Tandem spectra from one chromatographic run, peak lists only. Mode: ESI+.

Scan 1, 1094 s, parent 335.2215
strong (>30%): 335.220
medium (5-30%): 81.070 95.086 109.101 223.060 289.180 289.216 317.155 317.175 317.210

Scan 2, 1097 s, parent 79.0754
strong (>30%): 61.011 63.998
medium (5-30%): 62.019
weak (<5%): 62.990

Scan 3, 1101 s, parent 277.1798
strong (>30%): 277.178
medium (5-30%): 95.086 109.101 161.133 175.112 213.164 217.159 231.175 245.152 259.169

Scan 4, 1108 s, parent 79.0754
strong (>30%): 61.011 63.998
medium (5-30%): 62.019
weak (<5%): 62.990

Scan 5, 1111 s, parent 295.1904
strong (>30%): 57.070 83.086 175.112 193.123 249.185 277.180 295.189
medium (5-30%): 179.107 239.070 277.159

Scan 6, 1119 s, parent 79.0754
strong (>30%): 61.011 63.998
medium (5-30%): 62.019
weak (<5%): 62.990

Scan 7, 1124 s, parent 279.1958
strong (>30%): 223.076 247.168 279.194
medium (5-30%): 81.070 95.086 109.101 233.132 235.112 251.143 261.128

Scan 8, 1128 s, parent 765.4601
strong (>30%): 693.440 765.461
medium (5-30%): 621.419

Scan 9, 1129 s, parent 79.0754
strong (>30%): 61.011 63.998
medium (5-30%): 62.019
weak (<5%): 62.990

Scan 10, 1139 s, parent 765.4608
strong (>30%): 693.440 765.456
medium (5-30%): 621.420

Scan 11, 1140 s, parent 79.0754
strong (>30%): 61.011 63.998
medium (5-30%): 62.019
weak (<5%): 62.990

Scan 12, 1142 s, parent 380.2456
strong (>30%): 380.248
medium (5-30%): 362.221
weak (<5%): 84.908 107.085 109.101 183.117 225.984 237.935 348.224 362.179

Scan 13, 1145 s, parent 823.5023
strong (>30%): 751.482 823.503
medium (5-30%): 679.461

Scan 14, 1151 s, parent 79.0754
strong (>30%): 61.011 63.998
medium (5-30%): 62.019
weak (<5%): 62.990

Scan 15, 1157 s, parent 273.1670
strong (>30%): 255.174 273.168
medium (5-30%): 227.180
weak (<5%): 213.164

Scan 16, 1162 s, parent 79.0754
strong (>30%): 61.011 63.998
medium (5-30%): 62.019
weak (<5%): 62.990

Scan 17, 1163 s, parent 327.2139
strong (>30%): 295.167 327.214
weak (<5%): 95.086 265.156 281.189 309.185 309.221 313.179

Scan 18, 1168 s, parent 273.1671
strong (>30%): 255.174 273.168
medium (5-30%): 227.180

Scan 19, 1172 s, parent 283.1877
strong (>30%): 283.188
weak (<5%): 81.070 95.086 209.132 223.148 237.164 241.159 255.175 265.159 265.195

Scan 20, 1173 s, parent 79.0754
strong (>30%): 61.011 63.998
medium (5-30%): 62.019
weak (<5%): 62.990

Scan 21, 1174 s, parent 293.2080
strong (>30%): 293.210
medium (5-30%): 81.070 95.086 107.086 109.102 121.101 147.117 275.144 275.181 275.201

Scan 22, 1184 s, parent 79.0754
strong (>30%): 61.011 63.998
medium (5-30%): 62.019
weak (<5%): 62.990

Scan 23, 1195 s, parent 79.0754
strong (>30%): 61.011 63.998
medium (5-30%): 62.019
weak (<5%): 62.990

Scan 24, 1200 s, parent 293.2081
strong (>30%): 293.209
medium (5-30%): 62.982 81.070 83.086 95.086 107.086 135.117 173.133 208.177 275.200

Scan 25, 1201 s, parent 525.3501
strong (>30%): 525.351
weak (<5%): 59.049 89.060 270.152

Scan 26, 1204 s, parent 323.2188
strong (>30%): 323.219
medium (5-30%): 277.195
weak (<5%): 69.070 123.117 135.117 149.133 209.265 291.193 305.190 309.149

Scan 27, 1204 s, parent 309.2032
strong (>30%): 309.204
medium (5-30%): 291.174
weak (<5%): 95.086 109.101 121.101 210.832 249.164 259.243 277.178 295.133

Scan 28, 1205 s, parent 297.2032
strong (>30%): 297.204
medium (5-30%): 81.070 95.086 109.101 123.117 137.133
weak (<5%): 83.086 247.243 251.180 279.211

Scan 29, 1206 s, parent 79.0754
strong (>30%): 61.011 63.998
medium (5-30%): 62.019
weak (<5%): 62.990

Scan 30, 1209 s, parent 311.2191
strong (>30%): 311.219
medium (5-30%): 124.938 142.948 227.042
weak (<5%): 81.070 95.086 109.101 142.939 208.026 267.170

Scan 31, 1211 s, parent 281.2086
strong (>30%): 281.209
medium (5-30%): 57.070 69.070 81.070 83.086 95.086 109.101 121.101 123.117 163.148

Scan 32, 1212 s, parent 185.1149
strong (>30%): 185.115
medium (5-30%): 53.065 64.975 129.019 129.070 139.043 143.086 157.101 170.110
weak (<5%): 67.954

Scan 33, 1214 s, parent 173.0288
strong (>30%): 159.013
medium (5-30%): 130.982 144.998 173.029
weak (<5%): 116.967 156.998

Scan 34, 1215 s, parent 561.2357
strong (>30%): 561.237
medium (5-30%): 525.352
weak (<5%): 449.110 525.853

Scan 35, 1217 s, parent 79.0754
strong (>30%): 61.011 63.998
medium (5-30%): 62.019
weak (<5%): 62.990

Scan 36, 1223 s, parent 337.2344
strong (>30%): 337.235
weak (<5%): 83.086 208.786 208.794 225.110 271.241 291.180 305.120 305.172 319.206

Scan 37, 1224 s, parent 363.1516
strong (>30%): 295.165
medium (5-30%): 62.982 90.977
weak (<5%): 158.964 331.226

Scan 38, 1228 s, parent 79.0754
strong (>30%): 61.011 63.998
medium (5-30%): 62.019
weak (<5%): 62.990

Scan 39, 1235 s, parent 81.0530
strong (>30%): 81.053
medium (5-30%): 63.007 65.994
weak (<5%): 53.039 54.042 64.014 79.054

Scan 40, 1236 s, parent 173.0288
strong (>30%): 159.013
medium (5-30%): 116.966 130.982 144.998 156.998 173.029

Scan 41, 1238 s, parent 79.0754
strong (>30%): 61.011 63.998
medium (5-30%): 62.019
weak (<5%): 62.990

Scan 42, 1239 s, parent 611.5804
strong (>30%): 283.263 284.267
medium (5-30%): 255.232 256.235 311.295 312.298 611.581

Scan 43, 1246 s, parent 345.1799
strong (>30%): 345.182
medium (5-30%): 273.167 313.085
weak (<5%): 62.982 109.101 128.013 209.094 271.008 313.216 327.158

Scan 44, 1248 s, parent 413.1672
strong (>30%): 90.977 345.180 363.191
medium (5-30%): 171.005 189.016 301.141
weak (<5%): 265.159 377.207 413.171

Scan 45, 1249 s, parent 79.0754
strong (>30%): 61.011 63.998
medium (5-30%): 62.019
weak (<5%): 62.990

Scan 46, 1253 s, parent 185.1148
strong (>30%): 185.115
medium (5-30%): 129.019 139.043 143.086 157.101
weak (<5%): 76.079 86.053 141.011

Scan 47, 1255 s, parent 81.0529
strong (>30%): 81.053
medium (5-30%): 63.007 65.994
weak (<5%): 53.039 54.042 64.014 79.054

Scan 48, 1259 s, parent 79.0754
strong (>30%): 61.011 63.998
medium (5-30%): 62.019
weak (<5%): 62.990

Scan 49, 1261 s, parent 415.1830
strong (>30%): 347.196
medium (5-30%): 398.118
weak (<5%): 89.060

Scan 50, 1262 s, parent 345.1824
strong (>30%): 345.186
medium (5-30%): 273.168
weak (<5%): 62.982 292.979 313.085 313.176

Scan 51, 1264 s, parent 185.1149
strong (>30%): 185.115
medium (5-30%): 129.019 139.043 157.102 176.098
weak (<5%): 106.906 126.092 144.069 170.109

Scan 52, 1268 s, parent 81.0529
strong (>30%): 81.053
medium (5-30%): 63.007 65.994
weak (<5%): 53.039 54.042 64.014 79.054

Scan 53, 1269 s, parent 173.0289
strong (>30%): 159.013
medium (5-30%): 130.982 144.998 156.998 173.029
weak (<5%): 116.966

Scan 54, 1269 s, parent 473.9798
strong (>30%): 207.102 208.105 473.983
medium (5-30%): 58.040 165.092 308.304 310.156 338.089 422.769 438.287

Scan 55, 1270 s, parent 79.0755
strong (>30%): 61.011 63.998
medium (5-30%): 62.019
weak (<5%): 62.990

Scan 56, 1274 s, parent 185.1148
strong (>30%): 185.115
medium (5-30%): 129.019 139.043 157.101
weak (<5%): 73.044 90.062 108.921 128.120 149.858 180.161

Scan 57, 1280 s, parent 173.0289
strong (>30%): 159.013
medium (5-30%): 116.966 130.982 144.998 156.998 173.029

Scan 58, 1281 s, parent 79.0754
strong (>30%): 61.011 63.998
medium (5-30%): 62.019
weak (<5%): 62.990

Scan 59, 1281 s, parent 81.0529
strong (>30%): 81.053
medium (5-30%): 63.007 65.994
weak (<5%): 53.039 54.042 64.014 64.986 79.054

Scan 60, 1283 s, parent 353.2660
strong (>30%): 353.267
medium (5-30%): 80.948 86.927 90.977 124.056 189.192 209.887 231.943 249.057 308.295

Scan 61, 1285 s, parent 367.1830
strong (>30%): 299.196
medium (5-30%): 90.977

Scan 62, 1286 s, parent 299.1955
strong (>30%): 299.196
weak (<5%): 62.982 81.070 109.102 145.953 168.855 237.974 249.777 250.178 280.091

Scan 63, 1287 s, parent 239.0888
strong (>30%): 239.090
weak (<5%): 56.893 72.880 89.060 100.049 175.923 202.870 236.085

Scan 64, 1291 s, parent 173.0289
strong (>30%): 159.013
medium (5-30%): 116.966 130.982 144.998 173.029
weak (<5%): 156.998

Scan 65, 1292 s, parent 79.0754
strong (>30%): 61.011 63.998
medium (5-30%): 62.019
weak (<5%): 62.990

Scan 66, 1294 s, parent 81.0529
strong (>30%): 81.053
medium (5-30%): 63.007 65.994
weak (<5%): 53.039 54.042 64.015 79.054

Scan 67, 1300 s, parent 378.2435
strong (>30%): 81.972 319.261
medium (5-30%): 56.897 89.060 123.007 203.032 286.041 355.051 378.244

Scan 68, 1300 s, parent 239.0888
strong (>30%): 239.090
weak (<5%): 115.063 217.055

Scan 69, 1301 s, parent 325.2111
strong (>30%): 142.939 325.212
medium (5-30%): 86.097 208.000
weak (<5%): 62.982 91.054 233.165

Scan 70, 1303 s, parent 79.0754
strong (>30%): 61.011 63.998
medium (5-30%): 62.019
weak (<5%): 62.990

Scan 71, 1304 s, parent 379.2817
strong (>30%): 320.264 379.282
medium (5-30%): 81.972 95.883 106.951 118.879 271.884 284.266 292.127 311.125

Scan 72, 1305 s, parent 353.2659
strong (>30%): 353.266
medium (5-30%): 80.948 90.977 209.894 308.295 313.158
weak (<5%): 54.972 63.987 64.998 81.981

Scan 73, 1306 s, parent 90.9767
strong (>30%): 65.039

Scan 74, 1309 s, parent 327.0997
strong (>30%): 327.100
weak (<5%): 57.070 62.982 65.021 89.060 144.934 171.882 198.965 242.955 255.157

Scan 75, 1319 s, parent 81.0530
strong (>30%): 81.053
medium (5-30%): 63.007 65.994
weak (<5%): 53.039 54.042 64.015 64.986 79.054

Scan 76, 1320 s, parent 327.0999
strong (>30%): 327.100
weak (<5%): 62.982 89.060 94.091 98.984 142.938 144.934 209.039 242.955 255.157

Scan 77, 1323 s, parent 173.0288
strong (>30%): 159.013
medium (5-30%): 116.966 130.982 144.998 156.998 173.029

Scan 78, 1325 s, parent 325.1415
strong (>30%): 142.939
medium (5-30%): 86.097 325.142

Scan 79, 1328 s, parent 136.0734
strong (>30%): 136.076
medium (5-30%): 52.927 127.926

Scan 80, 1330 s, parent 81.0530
strong (>30%): 81.053
medium (5-30%): 63.007 65.994
weak (<5%): 53.039 54.042 64.014 79.054

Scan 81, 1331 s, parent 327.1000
strong (>30%): 327.100
weak (<5%): 57.070 89.060 133.086 144.934 255.157

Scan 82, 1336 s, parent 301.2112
strong (>30%): 301.214
medium (5-30%): 189.016
weak (<5%): 89.990 105.883 205.183 229.142 278.227

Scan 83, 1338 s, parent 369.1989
strong (>30%): 301.212
medium (5-30%): 90.977
weak (<5%): 327.079 369.204

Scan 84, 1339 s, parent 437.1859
strong (>30%): 90.977 301.212

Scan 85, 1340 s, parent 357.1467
strong (>30%): 357.147
weak (<5%): 57.070 82.060 84.015 91.057 126.054 142.939 272.835 325.085 330.783

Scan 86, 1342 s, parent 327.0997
strong (>30%): 327.100
weak (<5%): 62.982 89.060 144.935 209.021 255.157

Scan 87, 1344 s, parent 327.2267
strong (>30%): 327.227
weak (<5%): 57.070 89.060 90.020 144.935 255.157

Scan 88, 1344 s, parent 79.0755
strong (>30%): 61.011 63.998
medium (5-30%): 62.019
weak (<5%): 62.990

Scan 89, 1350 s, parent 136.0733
strong (>30%): 136.076
medium (5-30%): 78.975 126.871

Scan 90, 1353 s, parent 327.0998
strong (>30%): 327.100
weak (<5%): 57.070 68.920 89.060 205.129 209.022 209.032 269.305

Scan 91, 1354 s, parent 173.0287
strong (>30%): 159.013
medium (5-30%): 116.966 130.982 144.998 156.998 173.029

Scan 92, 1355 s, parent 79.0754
strong (>30%): 61.011 63.998
medium (5-30%): 62.019
weak (<5%): 62.990

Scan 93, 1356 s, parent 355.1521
strong (>30%): 142.939 355.153
weak (<5%): 57.070 71.086 73.047 90.977 91.057 95.086 275.197 285.010

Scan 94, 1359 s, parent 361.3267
strong (>30%): 93.012 93.961 129.018 188.966 211.835 277.776 329.996 356.060 361.326
medium (5-30%): 74.970

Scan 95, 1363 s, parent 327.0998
strong (>30%): 327.100
weak (<5%): 57.070 62.982 71.086 77.980 89.060 95.086 194.891 209.026 255.158

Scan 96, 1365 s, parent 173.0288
strong (>30%): 159.013
medium (5-30%): 116.966 130.982 144.998 173.029
weak (<5%): 156.998

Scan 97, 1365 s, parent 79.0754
strong (>30%): 61.011 63.998
medium (5-30%): 62.019
weak (<5%): 62.990

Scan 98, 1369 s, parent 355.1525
strong (>30%): 142.939 355.153
weak (<5%): 57.070 62.982 73.047 91.057 95.086 105.073 138.826 285.010

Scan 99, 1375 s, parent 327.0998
strong (>30%): 327.100
weak (<5%): 57.070 62.982 89.060 95.086 147.118 233.038 255.156 300.686 303.953

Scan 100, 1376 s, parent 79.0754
strong (>30%): 61.011 63.998
medium (5-30%): 62.019
weak (<5%): 62.990

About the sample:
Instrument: Q Exactive HF
Sample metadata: setting: river, Luxembourg monitoring; extract: solid-phase extraction (HLB disk), acetonitrile/water 10:90; material: river surface water; method: LC-HRMS Q Exactive HF, positive mode
Data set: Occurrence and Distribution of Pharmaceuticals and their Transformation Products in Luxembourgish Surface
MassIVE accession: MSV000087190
